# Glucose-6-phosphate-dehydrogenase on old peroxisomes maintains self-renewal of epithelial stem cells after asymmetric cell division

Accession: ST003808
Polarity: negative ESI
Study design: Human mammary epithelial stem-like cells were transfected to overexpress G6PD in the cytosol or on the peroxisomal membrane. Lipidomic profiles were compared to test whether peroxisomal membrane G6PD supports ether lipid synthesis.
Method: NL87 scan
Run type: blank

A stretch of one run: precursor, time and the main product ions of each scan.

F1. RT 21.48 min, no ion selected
mass/charge;Abundance
708.500;1.00
893.400;1.00
915.400;1.00
892.300;0.99
744.600;0.99
702.000;0.99
807.300;0.99
712.300;0.99
797.200;0.99
784.500;0.99
768.700;0.99
902.500;0.99
761.100;0.99
725.300;0.99
788.100;0.99
798.300;0.99
889.800;0.99
891.200;0.99
714.900;0.99
827.800;0.99

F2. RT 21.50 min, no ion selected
mass/charge;Abundance
775.700;1.00
864.500;0.99
900.500;0.99
786.100;0.99
907.100;0.99
894.100;0.99
739.600;0.99
717.700;0.99
849.000;0.99
809.100;0.99
874.900;0.99
746.200;0.98
871.000;0.98
769.200;0.98
789.800;0.98
855.400;0.98
811.800;0.98
887.900;0.98
733.200;0.98
861.900;0.98

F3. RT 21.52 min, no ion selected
mass/charge;Abundance
888.400;1.00
725.100;0.93
731.400;0.93
843.100;0.93
790.500;0.93
849.600;0.93
862.600;0.93
879.100;0.93
807.100;0.93
820.000;0.93
850.700;0.93
718.500;0.93
754.800;0.93
760.900;0.93
708.300;0.93
836.600;0.93
872.600;0.93
701.900;0.92
873.600;0.92
830.400;0.92

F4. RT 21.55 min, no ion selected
mass/charge;Abundance
738.900;1.00
812.200;0.59
841.700;0.59
824.800;0.59
755.700;0.59
837.900;0.59
818.500;0.59
736.600;0.59
753.100;0.59
779.900;0.59
808.300;0.59
831.400;0.59
845.400;0.59
860.900;0.59
914.500;0.59
754.500;0.59
900.500;0.59
713.200;0.59
756.800;0.59
917.300;0.59

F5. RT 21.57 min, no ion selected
mass/charge;Abundance
834.100;1.00
800.000;0.82
767.900;0.82
783.500;0.82
911.800;0.82
865.600;0.81
748.400;0.81
902.800;0.81
853.000;0.81
776.900;0.81
784.500;0.81
859.100;0.81
872.100;0.81
918.300;0.81
717.800;0.81
905.300;0.81
774.300;0.81
813.000;0.81
823.400;0.81
827.100;0.81

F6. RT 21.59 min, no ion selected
mass/charge;Abundance
755.500;1.00
736.300;1.00
808.200;0.99
762.000;0.99
795.500;0.99
733.500;0.99
778.900;0.99
782.400;0.99
903.500;0.99
825.200;0.99
769.700;0.99
706.700;0.99
729.800;0.99
742.700;0.99
899.900;0.99
913.800;0.99
710.400;0.99
821.100;0.99
861.000;0.99
886.800;0.99

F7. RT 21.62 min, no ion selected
mass/charge;Abundance
753.700;1.00
888.600;0.61
766.800;0.61
737.200;0.61
760.400;0.61
859.100;0.61
869.300;0.61
898.800;0.61
836.000;0.61
701.500;0.61
715.300;0.61
902.600;0.61
918.000;0.61
751.300;0.61
764.200;0.61
895.000;0.61
770.600;0.61
705.200;0.61
800.100;0.61
728.200;0.61

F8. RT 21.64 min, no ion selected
mass/charge;Abundance
753.700;1.00
817.800;0.47
779.100;0.46
876.900;0.46
914.000;0.46
912.900;0.46
758.500;0.46
880.700;0.46
906.500;0.46
752.000;0.46
830.800;0.46
853.800;0.46
719.900;0.46
847.400;0.46
766.200;0.46
851.300;0.46
703.300;0.46
736.500;0.46
805.000;0.46
707.000;0.46

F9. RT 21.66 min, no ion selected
mass/charge;Abundance
777.100;1.00
869.500;1.00
895.500;1.00
747.600;1.00
819.400;0.99
721.700;0.99
914.700;0.99
832.400;0.99
836.200;0.99
714.100;0.99
806.700;0.99
855.500;0.99
751.200;0.99
783.500;0.99
877.500;0.99
734.600;0.99
779.700;0.99
802.900;0.99
780.800;0.99
809.300;0.99

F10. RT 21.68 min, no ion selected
mass/charge;Abundance
705.800;1.00
771.400;1.00
745.700;1.00
867.700;1.00
837.100;1.00
765.000;1.00
897.300;0.99
834.500;0.99
777.900;0.99
788.200;0.99
758.500;0.99
749.500;0.99
794.600;0.99
801.100;0.99
896.200;0.99
752.100;0.99
864.000;0.99
884.300;0.99
889.700;0.99
906.400;0.99

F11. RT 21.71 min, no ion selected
mass/charge;Abundance
727.100;1.00
714.400;1.00
849.100;1.00
720.500;1.00
823.200;0.99
747.600;0.99
904.400;0.99
701.300;0.99
760.500;0.99
743.800;0.99
842.400;0.99
897.900;0.99
730.900;0.99
733.500;0.99
773.500;0.99
799.100;0.99
874.800;0.99
852.900;0.99
718.000;0.99
908.300;0.99

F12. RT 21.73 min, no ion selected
mass/charge;Abundance
784.500;1.00
821.500;1.00
910.100;1.00
718.700;1.00
725.200;1.00
748.400;1.00
702.200;0.99
742.200;0.99
761.300;0.99
797.400;0.99
792.000;0.99
837.000;0.99
814.000;0.99
838.100;0.99
866.500;0.99
919.200;0.99
716.300;0.99
849.900;0.99
896.200;0.99
715.200;0.99

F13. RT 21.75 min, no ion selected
mass/charge;Abundance
917.500;1.00
904.700;1.00
878.900;1.00
805.700;1.00
729.900;1.00
756.900;1.00
710.700;1.00
822.300;0.99
717.000;0.99
792.800;0.99
813.200;0.99
723.500;0.99
845.500;0.99
881.400;0.99
782.600;0.99
799.200;0.99
875.200;0.99
891.700;0.99
894.300;0.99
829.800;0.99

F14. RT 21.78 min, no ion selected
mass/charge;Abundance
738.700;1.00
787.300;1.00
709.200;0.99
751.400;0.99
886.100;0.99
915.600;0.99
877.100;0.99
712.800;0.99
774.600;0.99
847.600;0.99
728.300;0.99
879.600;0.99
892.500;0.99
905.700;0.99
797.700;0.99
873.400;0.99
711.700;0.99
780.900;0.99
818.000;0.98
909.200;0.98

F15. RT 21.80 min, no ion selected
mass/charge;Abundance
736.500;1.00
809.700;1.00
727.400;1.00
852.200;0.99
832.800;0.99
862.400;0.99
881.800;0.99
901.300;0.99
905.000;0.99
907.500;0.99
816.200;0.99
755.900;0.99
794.500;0.99
842.100;0.99
891.000;0.99
845.800;0.99
861.300;0.99
796.700;0.99
874.300;0.99
875.500;0.99

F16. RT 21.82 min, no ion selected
mass/charge;Abundance
850.200;1.00
814.300;0.66
711.600;0.65
846.400;0.65
718.100;0.65
734.800;0.65
829.800;0.65
827.300;0.65
860.600;0.65
724.500;0.65
784.700;0.65
793.800;0.65
905.500;0.65
794.900;0.65
801.400;0.65
809.500;0.65
745.000;0.65
843.900;0.65
869.700;0.65
913.100;0.65

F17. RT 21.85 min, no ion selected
mass/charge;Abundance
869.900;1.00
766.600;0.91
910.300;0.90
703.300;0.90
914.100;0.90
709.700;0.90
739.400;0.90
805.200;0.90
838.500;0.90
723.900;0.90
783.200;0.90
897.500;0.90
842.200;0.90
880.700;0.90
716.300;0.90
718.900;0.90
752.400;0.90
841.000;0.90
733.200;0.89
828.000;0.89

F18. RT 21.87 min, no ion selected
mass/charge;Abundance
780.900;1.00
886.400;1.00
829.800;1.00
742.100;1.00
806.600;1.00
778.200;0.99
755.000;0.99
813.100;0.99
793.800;0.99
836.200;0.99
748.600;0.99
827.100;0.99
865.800;0.99
710.300;0.99
738.500;0.99
761.500;0.99
889.000;0.99
777.100;0.99
783.400;0.99
797.600;0.99

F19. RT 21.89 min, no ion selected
mass/charge;Abundance
723.500;1.00
874.200;1.00
749.500;0.99
791.700;0.99
917.600;0.99
821.400;0.99
867.900;0.99
768.600;0.99
775.200;0.99
841.900;0.99
863.900;0.99
709.500;0.99
840.800;0.99
910.000;0.99
753.200;0.99
808.600;0.99
838.200;0.99
762.400;0.99
825.200;0.99
766.000;0.98

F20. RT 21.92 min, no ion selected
mass/charge;Abundance
756.500;1.00
783.400;0.61
886.100;0.61
708.700;0.61
753.700;0.61
852.900;0.61
878.500;0.61
701.100;0.60
734.500;0.60
747.200;0.60
793.600;0.60
839.900;0.60
730.600;0.60
763.700;0.60
767.700;0.60
789.800;0.60
702.100;0.60
740.800;0.60
899.000;0.60
711.300;0.60

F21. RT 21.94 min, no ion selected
mass/charge;Abundance
897.000;1.00
712.800;0.87
725.700;0.87
822.100;0.87
824.800;0.86
821.000;0.86
851.800;0.86
871.100;0.86
738.700;0.86
805.400;0.86
719.200;0.86
799.000;0.86
880.100;0.86
768.300;0.86
733.300;0.86
755.200;0.86
706.400;0.86
784.900;0.86
873.700;0.86
887.800;0.86

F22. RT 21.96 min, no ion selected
mass/charge;Abundance
793.400;1.00
858.700;0.99
799.700;0.99
767.400;0.99
707.400;0.99
704.800;0.99
740.400;0.99
797.100;0.99
812.500;0.99
898.600;0.99
902.300;0.99
826.000;0.99
810.100;0.99
835.500;0.99
888.200;0.99
869.000;0.99
748.200;0.99
776.600;0.99
723.900;0.99
813.700;0.99

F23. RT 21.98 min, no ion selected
mass/charge;Abundance
808.200;1.00
752.700;1.00
821.000;1.00
893.100;1.00
784.800;1.00
899.500;1.00
801.500;0.99
916.200;0.99
746.100;0.99
844.100;0.99
833.900;0.99
768.200;0.99
797.600;0.99
827.400;0.99
723.000;0.99
791.300;0.99
864.500;0.99
880.300;0.99
772.000;0.99
856.900;0.99

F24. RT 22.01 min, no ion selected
mass/charge;Abundance
753.200;1.00
747.500;0.77
741.000;0.64
830.000;0.61
812.200;0.61
855.900;0.61
740.100;0.61
911.500;0.61
707.900;0.61
733.600;0.61
828.800;0.61
793.800;0.61
724.400;0.61
750.400;0.61
737.500;0.61
769.600;0.61
746.500;0.60
720.800;0.60
881.800;0.60
885.500;0.60

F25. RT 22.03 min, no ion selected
mass/charge;Abundance
880.300;1.00
866.400;0.90
755.600;0.89
840.700;0.89
735.100;0.89
811.100;0.89
853.700;0.89
722.300;0.89
800.700;0.89
728.700;0.89
815.000;0.89
873.000;0.89
887.000;0.89
791.500;0.89
706.500;0.88
778.700;0.88
857.500;0.88
836.900;0.88
900.000;0.88
750.700;0.88

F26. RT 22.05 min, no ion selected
mass/charge;Abundance
727.800;1.00
713.500;0.99
720.100;0.99
700.700;0.99
815.400;0.99
822.000;0.99
793.500;0.99
918.200;0.99
868.300;0.99
809.300;0.99
825.900;0.99
769.300;0.99
829.700;0.99
740.700;0.99
743.400;0.99
762.800;0.99
800.100;0.99
802.600;0.99
816.600;0.99
828.400;0.99

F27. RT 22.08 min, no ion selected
mass/charge;Abundance
877.900;1.00
912.100;1.00
728.200;0.99
896.600;0.99
734.700;0.99
729.400;0.99
831.000;0.99
890.200;0.99
892.800;0.99
899.200;0.99
909.500;0.99
877.300;0.99
801.500;0.99
916.000;0.99
918.700;0.99
919.800;0.99
709.100;0.99
758.900;0.99
876.200;0.99
889.200;0.99

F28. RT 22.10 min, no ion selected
mass/charge;Abundance
742.900;1.00
713.400;1.00
766.000;1.00
842.100;0.99
858.800;0.99
726.300;0.99
884.600;0.99
721.000;0.99
736.500;0.99
855.100;0.99
914.200;0.99
799.400;0.99
874.200;0.99
897.400;0.99
785.400;0.99
772.500;0.99
878.100;0.99
759.600;0.99
789.000;0.99
802.000;0.99

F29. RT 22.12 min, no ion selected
mass/charge;Abundance
869.700;1.00
823.300;1.00
852.800;1.00
863.000;1.00
882.400;1.00
810.500;1.00
846.400;1.00
728.000;1.00
742.100;0.99
840.000;0.99
793.600;0.99
708.800;0.99
712.500;0.99
827.100;0.99
875.900;0.99
770.600;0.99
816.800;0.99
859.300;0.99
791.000;0.99
787.100;0.99

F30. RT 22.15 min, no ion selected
mass/charge;Abundance
844.500;1.00
888.100;0.99
825.400;0.99
831.700;0.99
821.500;0.99
859.900;0.99
802.100;0.99
814.900;0.99
838.300;0.99
786.500;0.99
904.700;0.99
755.800;0.99
795.800;0.99
762.300;0.98
799.500;0.98
917.700;0.98
709.700;0.98
740.300;0.98
851.100;0.98
854.900;0.98
